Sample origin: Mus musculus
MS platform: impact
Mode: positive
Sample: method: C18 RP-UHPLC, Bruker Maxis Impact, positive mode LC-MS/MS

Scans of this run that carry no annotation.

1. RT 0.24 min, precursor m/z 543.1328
180.9041 [2.7]; 185.9601 [3.6]; 196.8713 [3.3]; 201.9326 [46.6]; 203.9323 [6.5]; 363.9865 [17.5]; 365.1054 [100.0]; 365.9853 [2.6]; 366.1114 [11.2]; 543.1310 [87.7]

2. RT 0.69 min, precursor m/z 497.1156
130.0468 [10.7]; 136.0610 [100.0]; 137.0629 [10.4]; 177.0329 [19.5]; 231.0422 [6.2]; 261.1249 [10.6]; 293.0977 [10.9]; 348.0702 [14.2]; 428.0364 [11.1]; 437.1519 [18.2]

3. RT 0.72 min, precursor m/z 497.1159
130.0489 [9.8]; 136.0610 [100.0]; 137.0637 [6.6]; 142.0852 [5.8]; 177.0332 [18.9]; 261.1271 [9.9]; 293.0979 [11.1]; 348.0707 [15.1]; 428.0339 [10.1]; 437.1532 [14.3]

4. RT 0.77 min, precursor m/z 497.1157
130.0494 [7.9]; 136.0612 [100.0]; 137.0632 [7.0]; 177.0329 [14.4]; 231.0438 [5.3]; 261.1268 [7.6]; 293.0981 [7.6]; 348.0703 [12.5]; 428.0376 [8.2]; 437.1523 [12.5]

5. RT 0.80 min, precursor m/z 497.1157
130.0485 [8.5]; 136.0610 [100.0]; 137.0637 [8.0]; 177.0318 [14.2]; 231.0427 [5.5]; 261.1271 [7.9]; 293.0978 [8.0]; 348.0686 [14.8]; 428.0366 [6.9]; 437.1523 [14.7]

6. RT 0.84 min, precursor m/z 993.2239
306.0757 [10.2]; 348.0707 [10.4]; 419.1039 [11.3]; 437.1522 [23.9]; 464.1271 [26.9]; 566.1942 [100.0]; 567.1985 [24.3]; 568.1917 [10.9]; 646.1603 [22.0]; 993.2214 [35.4]

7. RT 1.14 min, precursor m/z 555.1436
136.0614 [16.4]; 153.0338 [10.8]; 167.0937 [10.9]; 231.0417 [14.6]; 233.0600 [19.9]; 248.0584 [100.0]; 249.0606 [12.5]; 351.0667 [9.7]; 408.0854 [9.4]; 426.0949 [8.2]

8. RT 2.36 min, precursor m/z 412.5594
136.0613 [100.0]; 136.9283 [6.5]; 137.0608 [7.1]; 154.9410 [8.2]; 172.9508 [4.8]; 252.9763 [5.3]; 335.0636 [7.6]; 359.0648 [10.0]; 379.0160 [4.4]; 397.0216 [16.2]

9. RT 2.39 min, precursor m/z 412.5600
136.0612 [100.0]; 136.9309 [8.5]; 137.0629 [10.4]; 154.9432 [5.9]; 190.9624 [6.1]; 317.0581 [5.6]; 335.0688 [12.4]; 341.0565 [4.6]; 359.0666 [9.6]; 397.0215 [18.3]

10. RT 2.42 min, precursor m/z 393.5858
136.0608 [100.0]; 137.0640 [7.3]; 172.0873 [4.7]; 178.0718 [5.8]; 216.0772 [5.5]; 232.0812 [5.2]; 243.0868 [16.4]; 334.0943 [3.3]; 341.1246 [12.0]; 359.1341 [8.6]

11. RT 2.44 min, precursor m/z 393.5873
136.0611 [100.0]; 137.0637 [8.0]; 172.0873 [5.4]; 178.0729 [6.0]; 216.0788 [4.4]; 232.0813 [6.6]; 243.0875 [21.3]; 334.0963 [5.0]; 341.1240 [11.3]; 359.1330 [6.1]

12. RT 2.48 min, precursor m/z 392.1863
110.0715 [10.4]; 129.1011 [6.7]; 136.0612 [100.0]; 172.0869 [11.9]; 178.0739 [9.4]; 214.0972 [7.5]; 232.0804 [8.2]; 243.0896 [12.0]; 341.1244 [15.3]; 359.1400 [9.6]

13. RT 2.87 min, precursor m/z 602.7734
110.0709 [32.6]; 129.1016 [100.0]; 136.0753 [12.9]; 225.0975 [16.2]; 270.1190 [32.0]; 353.1826 [12.1]; 357.1529 [15.6]; 371.1927 [23.3]; 428.1919 [11.7]; 602.7712 [22.2]

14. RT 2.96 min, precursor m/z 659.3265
70.0660 [7.2]; 133.0598 [4.9]; 136.0750 [12.2]; 213.0860 [11.7]; 230.1130 [100.0]; 231.1159 [12.1]; 259.1019 [10.5]; 388.1455 [9.0]; 398.2031 [5.1]; 459.1816 [14.2]

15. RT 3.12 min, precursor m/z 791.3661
136.0754 [60.1]; 245.0767 [36.6]; 263.0872 [50.4]; 351.1800 [38.9]; 391.1969 [37.4]; 448.2313 [39.8]; 561.3132 [43.4]; 562.2736 [60.2]; 772.4108 [100.0]; 773.4136 [46.1]

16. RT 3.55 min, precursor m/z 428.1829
120.0783 [5.9]; 129.1021 [6.3]; 136.0767 [7.2]; 263.0796 [4.1]; 410.1757 [21.2]; 411.1784 [5.6]; 426.2087 [4.6]; 428.1840 [100.0]

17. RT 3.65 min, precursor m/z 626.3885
212.1020 [9.8]; 297.1925 [7.0]; 325.1874 [13.3]; 410.2746 [4.3]; 438.2681 [5.5]; 541.0093 [9.1]; 559.0225 [4.4]; 623.0326 [100.0]; 624.0347 [32.8]; 626.3865 [8.5]

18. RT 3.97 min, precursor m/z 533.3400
126.0221 [70.5]; 148.0038 [31.6]; 337.2531 [58.4]; 338.2567 [27.7]; 355.2646 [30.4]; 462.2665 [100.0]; 463.2696 [33.3]; 480.2798 [64.6]; 481.2824 [26.6]; 518.2264 [29.7]

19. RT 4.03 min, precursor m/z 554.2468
133.0845 [1.5]; 500.2133 [1.4]; 518.2286 [5.5]; 519.2307 [1.6]; 536.2358 [27.1]; 537.2377 [6.8]; 538.2395 [2.5]; 545.2430 [1.3]; 545.7413 [1.3]; 554.2466 [100.0]

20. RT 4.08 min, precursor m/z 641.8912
86.0959 [20.1]; 123.0547 [31.7]; 143.1169 [28.9]; 145.0614 [17.8]; 202.0812 [32.7]; 287.1708 [37.3]; 298.1767 [17.5]; 315.1654 [19.1]; 554.2449 [100.0]; 572.2545 [32.0]

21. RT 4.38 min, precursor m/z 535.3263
148.0022 [29.5]; 227.1427 [11.8]; 337.2541 [39.4]; 413.2630 [12.5]; 462.2666 [100.0]; 463.2707 [24.5]; 480.2785 [24.3]; 484.2502 [18.4]; 502.2572 [9.7]; 520.2689 [16.9]

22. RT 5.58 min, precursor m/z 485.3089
246.1816 [4.7]; 483.2995 [10.0]; 485.3097 [100.0]

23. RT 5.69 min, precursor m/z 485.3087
482.2845 [6.1]; 483.2946 [11.1]; 485.3098 [100.0]

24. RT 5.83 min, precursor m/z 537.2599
107.0850 [5.0]; 119.0852 [84.3]; 120.0880 [10.9]; 123.0551 [100.0]; 124.0575 [3.5]; 129.0520 [7.7]; 135.0801 [38.0]; 136.0843 [5.7]; 281.1370 [3.6]; 415.2109 [4.6]

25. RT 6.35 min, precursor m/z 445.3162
253.2529 [4.7]; 443.2362 [15.0]; 445.3152 [100.0]

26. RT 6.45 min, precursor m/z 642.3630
122.0586 [8.0]; 152.0699 [18.0]; 188.0912 [33.3]; 206.1024 [10.5]; 294.0725 [8.4]; 339.2897 [100.0]; 340.2932 [24.8]; 540.3102 [11.4]; 558.3207 [37.4]; 559.3195 [11.9]

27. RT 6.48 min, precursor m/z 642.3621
122.0601 [11.5]; 140.0729 [8.5]; 152.0691 [9.6]; 188.0914 [34.8]; 220.0373 [11.2]; 339.2899 [100.0]; 340.2927 [19.5]; 540.3099 [15.2]; 558.3198 [41.4]; 559.3214 [14.0]

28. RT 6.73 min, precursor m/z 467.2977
327.1821 [5.6]; 327.2870 [5.0]; 329.2029 [5.8]; 467.2979 [100.0]

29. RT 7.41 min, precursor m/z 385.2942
324.3242 [12.1]; 355.2152 [6.5]; 373.2206 [10.1]; 385.2919 [100.0]

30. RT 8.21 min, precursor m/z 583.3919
117.0912 [3.1]; 325.2162 [2.3]; 389.2545 [5.2]; 447.2952 [5.2]; 503.3219 [2.1]; 527.1591 [2.6]; 558.0118 [2.6]; 580.8931 [4.4]; 581.3719 [3.0]; 583.3940 [100.0]

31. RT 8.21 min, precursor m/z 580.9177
117.0918 [92.1]; 157.1071 [67.6]; 325.2182 [87.1]; 390.2559 [70.5]; 447.2936 [100.0]

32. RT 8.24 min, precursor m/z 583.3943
389.2575 [3.5]; 447.2938 [6.6]; 505.3325 [3.6]; 558.0262 [3.2]; 563.3764 [2.5]; 580.3833 [2.5]; 583.3937 [100.0]

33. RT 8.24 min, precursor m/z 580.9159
117.0912 [89.0]; 331.2128 [72.5]; 447.2882 [97.2]; 505.3342 [100.0]; 563.3838 [79.8]

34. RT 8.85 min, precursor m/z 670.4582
331.2104 [2.9]; 447.2982 [2.8]; 563.3820 [2.6]; 670.4582 [100.0]

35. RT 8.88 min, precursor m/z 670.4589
117.0917 [3.4]; 255.1651 [2.2]; 331.2085 [2.1]; 389.2528 [2.6]; 447.2972 [3.5]; 448.3010 [2.3]; 505.3413 [3.8]; 527.1743 [2.5]; 563.3802 [5.2]; 670.4573 [100.0]

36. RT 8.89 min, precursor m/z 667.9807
117.0923 [87.3]; 311.2934 [77.4]; 389.2547 [71.8]; 447.3003 [73.2]; 505.3321 [100.0]; 666.4200 [53.5]

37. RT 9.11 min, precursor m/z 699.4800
384.3224 [5.5]; 389.2605 [2.7]; 447.2941 [4.5]; 505.3340 [3.2]; 699.4792 [100.0]

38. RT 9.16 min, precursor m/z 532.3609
529.4997 [5.1]; 530.4901 [15.5]; 532.3607 [100.0]

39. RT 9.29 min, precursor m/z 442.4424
440.4238 [5.5]; 442.4416 [100.0]

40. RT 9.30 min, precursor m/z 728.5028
337.1085 [3.9]; 447.2973 [3.3]; 506.3457 [3.3]; 563.3732 [3.4]; 728.4991 [100.0]

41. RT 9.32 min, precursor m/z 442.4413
440.4323 [3.5]; 442.4415 [100.0]

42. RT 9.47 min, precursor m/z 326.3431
102.0909 [4.8]; 115.9615 [3.5]; 126.9694 [3.7]; 186.2258 [3.7]; 210.8847 [3.6]; 222.8639 [3.7]; 233.8981 [11.4]; 251.9071 [5.5]; 256.8886 [4.8]; 326.3436 [100.0]

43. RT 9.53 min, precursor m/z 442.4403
440.4298 [10.8]; 442.4419 [100.0]

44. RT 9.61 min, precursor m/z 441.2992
315.1591 [22.5]; 438.4966 [22.2]; 441.2997 [100.0]
